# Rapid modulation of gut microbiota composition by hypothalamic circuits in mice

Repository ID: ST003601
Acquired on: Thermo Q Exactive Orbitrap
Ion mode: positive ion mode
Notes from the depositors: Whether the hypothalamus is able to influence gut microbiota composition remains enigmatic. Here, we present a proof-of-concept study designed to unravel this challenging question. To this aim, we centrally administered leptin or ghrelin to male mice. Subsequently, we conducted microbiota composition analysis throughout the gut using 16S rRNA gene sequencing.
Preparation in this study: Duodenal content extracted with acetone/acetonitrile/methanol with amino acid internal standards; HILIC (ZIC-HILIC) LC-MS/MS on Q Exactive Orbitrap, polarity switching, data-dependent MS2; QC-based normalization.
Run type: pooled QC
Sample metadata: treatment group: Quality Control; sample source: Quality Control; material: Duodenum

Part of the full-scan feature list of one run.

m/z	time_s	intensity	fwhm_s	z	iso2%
108.0681	1935	6.5e5	113	-	-
90.0549	1938	1.2e6	117	-	-
96.0636	1938	4.2e5	36	-	-
82.0526	1938	6.4e4	26	-	-
84.0573	1941	4.7e5	23	-	-
94.0525	1941	4.3e5	16	-	-
96.0574	1941	6.1e4	58	-	-
108.0574	1941	5.0e4	23	-	-
105.9533	1944	4.9e4	62	-	-
146.9803	1954	1.3e6	206	-	-
132.1018	1957	1.5e6	84	-	-
116.0705	1957	1.3e6	68	-	-
74.0964	1957	9.3e5	16	-	-
82.0481	1957	7.4e5	26	-	-
108.0681	1957	6.0e5	16	-	-
84.0574	1957	4.6e5	23	-	-
60.0446	1957	3.8e5	42	-	-
83.0629	1957	3.5e5	32	-	-
76.0393	1957	2.7e5	36	-	-
124.0756	1957	8.7e4	62	-	-
98.0712	1961	2.2e5	23	-	-
112.0869	1961	2.0e5	13	-	-
97.0760	1961	1.5e5	13	-	-
137.0821	1961	1.3e5	13	-	-
140.0818	1961	1.2e5	23	-	-
136.0869	1961	1.2e5	16	-	-
124.0869	1961	1.1e5	13	-	-
84.0443	1961	1.0e5	74	-	-
122.0712	1961	1.0e5	13	-	-
85.0760	1961	1.0e5	13	-	-
110.0713	1961	8.5e4	13	-	-
138.1025	1961	7.0e4	16	-	-
165.1127	1961	6.5e4	13	-	-
126.1025	1961	6.5e4	13	-	-
73.0761	1961	5.9e4	36	-	-
149.0822	1961	5.0e4	26	-	-
154.0974	1961	4.9e4	13	-	-
145.0971	1961	4.1e4	26	-	-
96.0637	1973	3.9e5	19	-	-
